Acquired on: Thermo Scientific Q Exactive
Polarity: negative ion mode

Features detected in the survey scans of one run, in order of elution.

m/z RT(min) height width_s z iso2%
71.014 5.75 4.9e4 9 - -
131.035 5.75 4.5e4 5 - -
138.860 5.75 4.4e4 2 - -
83.049 5.75 3.7e4 9 - -
90.028 5.75 3.4e4 9 - -
94.981 5.76 3.2e5 8 - -
158.939 5.76 2.9e5 5 - -
104.021 5.76 2.7e5 4 - -
116.929 5.76 2.3e5 4 - -
74.024 5.76 2.2e5 3 - -
117.019 5.76 1.7e5 4 - -
135.030 5.76 1.5e5 3 - -
119.976 5.76 1.4e5 4 - -
128.035 5.76 1.1e5 8 - -
84.028 5.76 1.0e5 6 - -
116.935 5.76 1.0e5 8 - -
156.912 5.76 1.0e5 6 - -
172.958 5.76 9.9e4 5 - -
160.935 5.76 9.2e4 2 - -
251.071 5.76 9.1e4 9 - -
116.035 5.76 8.1e4 12 - -
72.009 5.76 7.3e4 3 - -
135.971 5.76 6.6e4 6 - -
182.920 5.76 6.4e4 3 - -
88.004 5.76 6.2e4 8 - -
183.005 5.76 5.0e4 8 - -
99.926 5.76 4.6e4 2 - -
175.061 5.76 3.7e4 7 - -
303.233 5.76 3.2e4 3 - -
157.871 5.76 3.2e4 3 - -
157.123 5.77 9.9e4 9 - -
213.015 5.77 7.3e4 8 - -
376.964 5.77 7.0e4 4 - -
120.987 5.77 3.5e4 10 - -
418.974 5.78 1.6e5 2 - -
240.992 5.78 1.2e5 2 - -
239.997 5.78 1.2e5 2 - -
333.156 5.78 1.2e5 2 - -
317.160 5.78 1.1e5 2 - -
278.986 5.78 1.1e5 2 - -
375.203 5.78 8.5e4 3 - -
120.017 5.78 7.7e4 2 - -
245.043 5.78 7.3e4 9 - -
361.187 5.78 7.1e4 2 - -
299.150 5.78 6.9e4 3 - -
335.171 5.78 6.5e4 2 - -
199.009 5.78 4.3e4 3 - -
459.327 5.79 2.2e5 2 - -
265.075 5.79 2.0e5 2 - -
360.989 5.79 1.7e5 2 - -
363.203 5.79 1.5e5 2 - -
328.984 5.79 1.1e5 5 - -
180.957 5.79 8.2e4 2 - -
895.018 5.80 1.6e5 5 - -
137.991 5.80 1.4e5 3 - -
140.008 5.80 6.9e4 2 - -
82.003 5.80 3.4e5 3 - -
346.019 5.80 2.7e5 6 - -
813.015 5.80 2.4e5 4 - -
575.997 5.80 1.8e5 2 - -
697.998 5.80 1.6e5 3 - -
727.521 5.81 2.9e5 3 - -
141.040 5.81 2.9e5 5 - -
718.046 5.81 2.5e5 10 - -
986.011 5.81 1.9e5 2 - -
223.053 5.81 8.0e4 6 - -
203.032 5.82 3.4e5 3 - -
171.027 5.82 1.7e5 6 - -
197.043 5.82 1.7e5 4 - -
973.528 5.82 8.2e4 3 - -
809.524 5.83 2.8e5 12 - -
280.979 5.83 2.7e5 9 - -
444.985 5.83 1.8e5 8 - -
839.547 5.83 1.0e5 8 - -
118.970 5.84 3.6e5 18 - -
897.498 5.84 3.4e5 15 - -
850.524 5.84 3.2e5 6 - -
551.442 5.84 3.2e5 6 - -
632.524 5.84 2.6e5 7 - -
715.647 5.84 8.6e4 6 - -
577.549 5.84 8.5e4 10 - -
691.187 5.85 1.8e5 7 - -
85.595 5.85 7.1e4 8 - -
757.042 5.86 2.7e5 8 - -
210.000 5.86 2.7e5 10 - -
198.975 5.86 2.0e5 3 - -
633.541 5.86 1.9e5 7 - -
374.006 5.86 1.6e5 4 - -
800.050 5.86 1.5e5 6 - -
82.003 5.87 2.8e5 4 - -
701.023 5.87 1.7e5 7 - -
223.916 5.87 8.5e4 13 - -
591.025 5.88 2.9e5 12 - -
891.525 5.88 2.3e5 3 - -
675.039 5.88 2.2e5 6 - -
140.009 5.88 2.0e5 2 - -
714.425 5.88 1.5e5 7 - -
364.979 5.88 7.4e4 5 - -
99.006 5.89 3.3e5 4 - -
97.027 5.89 1.7e5 3 - -
619.020 5.90 2.8e5 7 - -
822.006 5.90 2.7e5 4 - -
365.032 5.90 2.5e5 5 - -
428.022 5.90 2.5e5 12 - -
387.784 5.90 1.6e5 8 - -
292.003 5.90 9.3e4 11 - -
633.552 5.90 8.6e4 6 - -
225.027 5.91 2.7e5 14 - -
686.519 5.91 2.7e5 10 - -
604.015 5.91 2.3e5 4 - -
305.855 5.91 1.9e5 10 - -
551.452 5.91 1.9e5 4 - -
493.994 5.91 7.9e4 15 - -
142.075 5.92 3.3e5 7 - -
469.360 5.92 2.9e5 7 - -
82.003 5.92 2.3e5 7 - -
973.025 5.93 3.0e5 4 - -
851.026 5.93 1.5e5 2 - -
157.012 5.93 1.3e5 11 - -
635.015 5.93 8.5e4 8 - -
141.052 5.94 2.1e5 8 - -
692.072 5.94 2.0e5 6 - -
780.001 5.94 2.0e5 8 - -
447.067 5.94 1.6e5 4 - -
769.023 5.94 1.6e5 7 - -
141.048 5.94 2.3e5 15 - -
82.003 5.94 2.1e5 3 - -
141.064 5.94 1.4e5 15 - -
687.019 5.94 1.2e5 4 - -
305.076 5.94 7.9e4 4 - -
223.053 5.94 6.9e4 4 - -
610.069 5.95 2.7e5 8 - -
545.015 5.95 2.0e5 11 - -
140.838 5.95 1.5e5 6 - -
304.968 5.95 1.4e5 3 - -
199.009 5.95 1.3e5 4 - -
222.984 5.95 1.2e5 4 - -
125.993 5.95 5.6e4 12 - -
140.799 5.96 1.1e5 4 - -
411.991 5.96 7.3e4 7 - -
124.002 5.97 2.5e5 10 - -
553.011 5.97 2.0e5 7 - -
224.130 5.97 6.7e4 4 - -
116.929 5.97 5.0e4 4 - -
113.993 5.98 1.1e5 4 - -
697.998 5.99 2.2e5 8 - -
447.035 5.99 2.0e5 8 - -
926.965 5.99 1.1e5 3 - -
306.199 5.99 6.6e4 14 - -
944.005 6.00 1.5e5 7 - -
550.618 6.00 1.1e5 3 - -
283.029 6.01 3.1e5 20 - -
130.061 6.01 1.6e5 6 - -
533.992 6.01 1.5e5 3 - -
862.003 6.01 1.2e5 5 2 -
739.502 6.01 1.0e5 4 - -
283.061 6.01 9.3e4 11 - -
615.995 6.02 2.5e5 9 2 -
575.997 6.02 1.9e5 3 - -
137.991 6.02 1.7e5 14 - -
627.018 6.02 1.4e5 5 - -
365.063 6.02 1.3e5 8 - -
709.979 6.02 1.2e5 3 - -
156.001 6.02 1.1e5 7 - -
780.502 6.02 9.0e4 6 - -
791.981 6.02 4.4e4 7 - -
463.012 6.03 3.0e5 16 1 -
74.024 6.03 2.3e5 4 - -
140.987 6.03 1.2e5 10 - -
614.986 6.03 9.7e4 6 - -
143.076 6.03 7.3e4 6 - -
72.993 6.03 3.4e4 6 - -
245.043 6.04 2.9e5 12 - -
657.497 6.04 1.1e5 3 - -
171.027 6.04 1.1e5 8 - -
510.025 6.04 1.1e5 8 - -
519.347 6.04 9.9e4 3 1 -
140.977 6.04 8.6e4 4 - -
774.075 6.04 8.1e4 8 - -
140.975 6.04 8.1e4 3 - -
141.063 6.04 7.9e4 6 - -
920.546 6.04 4.4e4 3 - -
141.059 6.05 9.8e4 13 - -
140.982 6.05 9.7e4 8 - -
142.966 6.05 9.6e4 6 - -
355.056 6.05 4.7e4 3 - -
140.993 6.06 3.2e5 2 - -
328.984 6.06 2.0e5 23 - -
140.856 6.06 1.4e5 9 - -
264.016 6.06 1.1e5 8 - -
750.980 6.06 1.0e5 6 - -
346.260 6.06 9.2e4 3 - -
122.022 6.06 9.1e4 7 - -
140.953 6.06 7.0e4 6 - -
389.291 6.07 2.7e5 116 - -
469.358 6.07 1.2e5 6 - -
327.046 6.07 7.5e4 3 - -
401.218 6.07 7.2e4 5 - -
113.993 6.07 3.1e4 5 - -
74.024 6.08 3.5e5 3 - -
668.977 6.09 9.2e4 2 - -
180.041 6.09 9.1e4 5 - -
844.963 6.09 8.1e4 2 - -
529.069 6.09 7.7e4 2 - -
140.838 6.09 6.9e4 5 - -
211.059 6.09 6.3e4 6 - -
873.983 6.09 6.2e4 5 - -
244.113 6.09 3.2e4 3 - -
472.003 6.09 1.9e5 6 - -
484.040 6.09 1.6e5 5 - -
138.020 6.09 1.6e5 4 - -
417.322 6.09 1.3e5 106 - -
648.045 6.09 8.8e4 5 - -
586.974 6.09 7.5e4 3 - -
403.234 6.09 6.8e4 6 - -
403.264 6.09 6.3e4 3 - -
139.077 6.09 4.7e4 5 - -
94.981 6.10 3.1e5 10 - -
459.327 6.10 2.4e5 12 1 -
305.161 6.10 1.3e5 6 - -
419.229 6.10 1.2e5 10 - -
137.061 6.10 1.0e5 5 - -
566.043 6.10 9.6e4 4 - -
215.051 6.10 9.2e4 13 - -
405.213 6.10 7.9e4 6 - -
627.975 6.10 7.5e4 3 - -
181.035 6.10 5.9e4 6 - -
535.312 6.10 5.9e4 6 - -
395.229 6.10 5.2e4 5 - -
137.028 6.10 5.0e4 4 - -
251.071 6.11 3.4e5 9 1 -
320.034 6.11 3.1e5 4 - -
225.994 6.11 3.0e5 9 - -
307.998 6.11 3.0e5 10 - -
402.037 6.11 2.8e5 5 - -
265.075 6.11 2.6e5 8 - -
273.053 6.11 1.7e5 9 - -
168.066 6.11 1.2e5 6 - -
361.187 6.11 1.2e5 5 - -
163.024 6.11 9.8e4 9 - -
95.050 6.11 9.6e4 8 - -
180.038 6.11 9.5e4 6 - -
435.223 6.11 9.4e4 5 - -
275.150 6.11 9.1e4 7 - -
493.265 6.11 8.9e4 3 - -
194.989 6.11 8.1e4 6 - -
762.960 6.11 6.9e4 6 - -
390.294 6.11 6.8e4 4 - -
243.124 6.11 6.6e4 178 - -
128.045 6.11 6.6e4 32 - -
357.192 6.11 6.4e4 9 - -
475.255 6.11 6.2e4 3 - -
331.140 6.11 5.4e4 4 - -
259.091 6.12 2.5e5 3 - -
379.197 6.12 2.2e5 7 - -
238.031 6.12 1.5e5 6 - -
333.156 6.12 1.5e5 6 - -
120.017 6.12 1.1e5 8 - -
477.270 6.12 1.0e5 5 - -
241.108 6.12 8.6e4 7 - -
301.166 6.12 8.5e4 5 - -
373.187 6.12 8.3e4 4 - -
331.176 6.12 7.7e4 5 - -
165.028 6.12 7.7e4 5 - -
291.145 6.12 7.4e4 5 - -
395.192 6.12 7.4e4 5 - -
197.049 6.12 7.4e4 7 - -
319.176 6.12 7.2e4 3 - -
551.307 6.12 6.9e4 3 - -
451.255 6.12 6.8e4 3 - -
150.056 6.12 5.8e4 12 - -
359.208 6.12 5.7e4 5 - -
195.103 6.12 5.6e4 5 - -
289.129 6.12 5.5e4 3 - -
379.234 6.12 5.3e4 5 - -
461.239 6.12 5.2e4 3 - -
421.208 6.12 5.2e4 3 - -
153.092 6.12 4.7e4 5 - -
303.181 6.12 4.6e4 6 - -
176.984 6.12 4.5e4 3 - -
235.121 6.12 4.4e4 3 - -
125.061 6.12 4.3e4 54 - -
221.155 6.12 4.3e4 6 - -
139.040 6.12 4.2e4 17 - -
200.145 6.12 3.9e4 6 - -
311.169 6.13 2.3e5 9 1 -
99.045 6.13 2.2e5 6 - -
363.203 6.13 1.9e5 8 1 -
97.066 6.13 1.9e5 10 - -
164.039 6.13 1.8e5 6 - -
259.119 6.13 1.7e5 5 - -
437.239 6.13 1.6e5 7 - -
391.198 6.13 1.5e5 4 - -
317.160 6.13 1.4e5 5 - -
375.203 6.13 1.3e5 3 - -
325.184 6.13 1.3e5 11 - -
215.065 6.13 1.2e5 2 - -
453.234 6.13 1.2e5 6 - -
321.155 6.13 1.1e5 5 - -
449.239 6.13 1.0e5 5 - -
377.218 6.13 9.7e4 5 - -
433.244 6.13 9.0e4 6 - -
335.171 6.13 9.0e4 6 - -
495.281 6.13 8.5e4 6 - -
352.213 6.13 8.4e4 7 - -
321.192 6.13 8.3e4 4 - -
246.042 6.13 8.2e4 3 - -
463.255 6.13 7.9e4 5 - -
393.213 6.13 7.6e4 4 - -
335.090 6.13 7.5e4 3 - -
409.208 6.13 7.3e4 2 - -
535.291 6.13 7.0e4 3 - -
461.276 6.13 6.8e4 6 - -
273.134 6.13 6.7e4 3 - -
511.275 6.13 6.6e4 3 - -
431.228 6.13 6.3e4 3 - -
201.077 6.13 6.0e4 3 - -
435.260 6.13 6.0e4 3 - -
509.296 6.13 5.7e4 3 - -
417.213 6.13 5.6e4 7 - -
82.003 6.13 5.5e4 5 - -
507.281 6.13 5.4e4 3 - -
491.286 6.13 5.1e4 6 - -
92.034 6.13 5.1e4 3 - -
146.025 6.13 4.9e4 15 - -
387.202 6.13 4.9e4 4 - -
158.082 6.13 4.8e4 3 - -
125.097 6.13 4.2e4 5 - -
143.076 6.13 3.9e4 6 - -
263.150 6.13 3.7e4 5 - -
303.145 6.13 3.5e4 5 - -
473.275 6.13 3.3e4 3 - -
159.002 6.14 3.0e5 6 - -
297.153 6.14 1.4e5 3 - -
244.130 6.14 1.2e5 3 - -
421.244 6.14 1.1e5 6 - -
299.150 6.14 1.1e5 7 - -
111.045 6.14 8.0e4 7 - -
479.286 6.14 7.6e4 5 - -
157.994 6.14 7.6e4 24 - -
532.982 6.14 6.3e4 8 - -
389.218 6.14 5.8e4 4 - -
315.145 6.14 5.7e4 3 - -
249.082 6.14 5.6e4 3 - -
403.197 6.14 5.6e4 4 - -
196.011 6.14 4.9e4 3 - -
680.957 6.14 4.8e4 9 - -
166.051 6.14 4.5e4 8 - -
519.317 6.14 4.5e4 3 - -
215.115 6.14 4.5e4 6 - -
109.030 6.14 4.3e4 6 - -
225.113 6.14 3.7e4 3 - -
140.993 6.15 1.4e5 3 - -
163.063 6.15 1.1e5 6 - -
224.166 6.15 9.6e4 7 - -
450.980 6.15 6.8e4 12 - -
110.025 6.15 5.6e4 3 - -
300.009 6.15 4.8e4 4 - -
261.134 6.15 4.4e4 4 - -
140.976 6.15 4.1e4 6 - -
152.047 6.15 3.8e4 5 - -
124.040 6.15 3.6e4 10 - -
166.994 6.15 3.4e4 18 - -
114.936 6.16 2.6e5 6 - -
141.000 6.16 2.2e5 2 - -
239.060 6.16 7.3e4 18 - -
131.091 6.16 5.8e4 52 - -
148.906 6.16 5.3e4 2 - -
144.066 6.16 4.9e4 3 - -
263.097 6.16 4.1e4 4 - -
116.929 6.17 3.0e5 4 - -
105.955 6.17 1.7e5 28 - -
141.001 6.17 1.0e5 5 - -
157.006 6.17 3.9e4 5 - -
163.941 6.17 3.7e4 13 - -
118.030 6.17 3.7e4 9 - -
140.009 6.17 3.5e4 5 - -
103.957 6.18 3.2e5 9 - -
148.970 6.18 9.1e4 6 - -
97.029 6.18 5.6e4 2 - -
168.030 6.18 4.1e4 8 - -
516.951 6.18 3.6e4 8 - -
303.233 6.18 3.3e4 134 - -
211.134 6.18 3.2e4 3 - -
165.067 6.18 3.1e4 16 - -
156.912 6.19 1.1e5 22 - -
150.921 6.19 8.4e4 22 - -
114.020 6.19 6.2e4 14 - -
158.910 6.19 4.5e4 8 - -
152.919 6.19 4.2e4 12 - -
106.041 6.20 6.9e4 21 - -
168.003 6.20 5.6e4 5 - -
122.061 6.20 4.1e4 20 - -
135.045 6.21 1.3e5 562 - -
103.025 6.21 5.2e4 18 - -
147.963 6.21 4.7e4 5 - -
434.948 6.21 4.7e4 9 - -
162.940 6.21 4.5e4 5 - -
165.038 6.22 1.7e5 20 - -
148.906 6.22 1.3e5 4 - -
